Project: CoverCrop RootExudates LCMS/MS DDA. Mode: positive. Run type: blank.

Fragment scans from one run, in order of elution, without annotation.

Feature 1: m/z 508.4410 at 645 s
188.166;100, 426.395;69, 181.090;36, 170.153;31, 123.122;28, 448.355;27, 331.177;23, 189.159;22, 388.139;21, 89.063;20, 449.329;19, 463.213;19, 263.144;18, 245.127;17, 174.138;17, 140.138;16, 385.802;16, 463.307;15, 105.029;15, 403.822;14, 469.387;14, 314.136;13

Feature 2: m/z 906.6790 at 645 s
175.132;100, 117.095;68, 233.174;58, 175.143;39, 117.088;37, 771.542;25, 291.222;22, 523.394;22, 889.648;21, 115.077;20, 289.164;18, 173.121;17, 866.962;16, 159.144;15, 205.849;13, 407.314;13, 233.189;12, 680.524;12, 594.734;12, 60.056;9, 823.505;9, 184.220;9

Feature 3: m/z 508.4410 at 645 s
188.162;100, 188.171;74, 265.146;73, 409.297;71, 376.339;67, 426.394;61, 255.161;55, 305.211;53, 133.088;49, 467.271;46, 391.244;43, 427.217;43, 156.135;40, 293.190;40, 286.249;39, 467.215;39, 271.167;36, 416.330;36, 274.189;35, 475.296;35, 335.276;29, 363.285;29

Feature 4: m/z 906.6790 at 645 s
906.667;100, 175.134;87, 889.638;62, 233.176;56, 117.095;50, 208.045;28, 117.088;27, 233.169;23, 894.958;23, 890.658;16, 291.209;14, 59.048;13, 115.079;13, 99.083;12, 790.456;12, 118.100;9, 520.063;9, 847.427;9, 425.182;9, 639.486;9, 123.043;8, 831.872;8

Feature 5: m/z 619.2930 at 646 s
473.330;100, 392.241;98, 291.200;96, 305.220;81, 251.135;67, 347.232;67, 314.098;65, 559.390;65, 574.310;60, 221.006;54, 351.223;54, 373.212;49, 473.257;49, 538.116;49, 268.277;46, 554.407;46, 560.340;46, 131.084;44, 362.803;44, 391.238;44, 581.365;44, 442.947;42

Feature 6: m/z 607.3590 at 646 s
593.354;100, 311.185;78, 577.370;74, 317.138;69, 547.405;68, 351.177;61, 433.343;61, 545.425;59, 534.236;51, 601.900;50, 309.296;49, 433.312;49, 460.255;49, 549.452;45, 178.086;42, 545.372;41, 123.047;39, 404.292;38, 420.812;36, 533.385;36, 589.392;36, 95.055;35

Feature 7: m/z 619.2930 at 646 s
190.129;100, 560.393;75, 579.265;72, 305.261;66, 404.225;58, 109.107;57, 173.056;54, 159.145;52, 210.157;52, 279.101;49, 532.039;49, 560.196;48, 163.153;46, 432.332;46, 463.298;46, 265.071;45, 113.098;43, 409.332;43, 515.313;43, 291.225;42, 174.132;40, 230.155;40

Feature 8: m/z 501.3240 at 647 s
501.325;100, 443.311;34, 379.160;30, 459.267;22, 245.116;21, 367.071;21, 468.308;17, 367.202;15, 336.372;14, 347.258;13, 391.253;13, 467.814;13, 277.145;12, 401.336;12, 493.374;12, 270.971;11, 385.190;11, 386.178;11, 196.173;11, 109.104;10, 326.100;10, 457.034;10

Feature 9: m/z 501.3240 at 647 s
501.323;100, 379.161;88, 193.055;34, 484.360;30, 95.031;28, 419.289;27, 461.223;23, 257.152;23, 263.129;23, 107.086;22, 209.118;22, 231.170;22, 165.128;20, 235.091;20, 387.235;20, 465.327;20, 483.553;20, 223.167;19, 228.108;19, 256.233;19, 257.198;19, 276.158;19

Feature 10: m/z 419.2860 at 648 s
379.207;100, 419.282;81, 219.217;56, 401.305;40, 189.083;36, 81.070;35, 375.338;33, 206.142;32, 155.078;31, 169.090;28, 187.112;26, 361.258;26, 277.076;25, 189.057;24, 244.071;24, 231.095;23, 289.200;21, 149.024;17, 174.135;17, 293.077;17, 159.046;17, 139.013;16

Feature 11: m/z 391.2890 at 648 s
333.279;100, 334.282;26, 355.256;8, 351.230;6, 351.198;5, 309.227;5, 350.239;4, 181.129;4, 209.082;4, 109.051;4, 225.119;4, 309.294;3, 246.246;3, 192.118;3, 300.190;3, 219.181;3, 225.282;3, 264.185;3, 269.048;3, 333.238;3, 351.130;2, 123.077;2

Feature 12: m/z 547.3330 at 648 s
547.339;100, 333.208;16, 506.252;13, 121.109;12, 261.095;12, 125.101;10, 408.674;9, 529.363;9, 459.341;8, 249.112;7, 463.346;7, 474.245;7, 295.148;7, 291.168;6, 530.344;6, 487.295;6, 502.003;6, 237.157;5, 348.155;5, 443.289;5, 530.359;5, 259.210;5
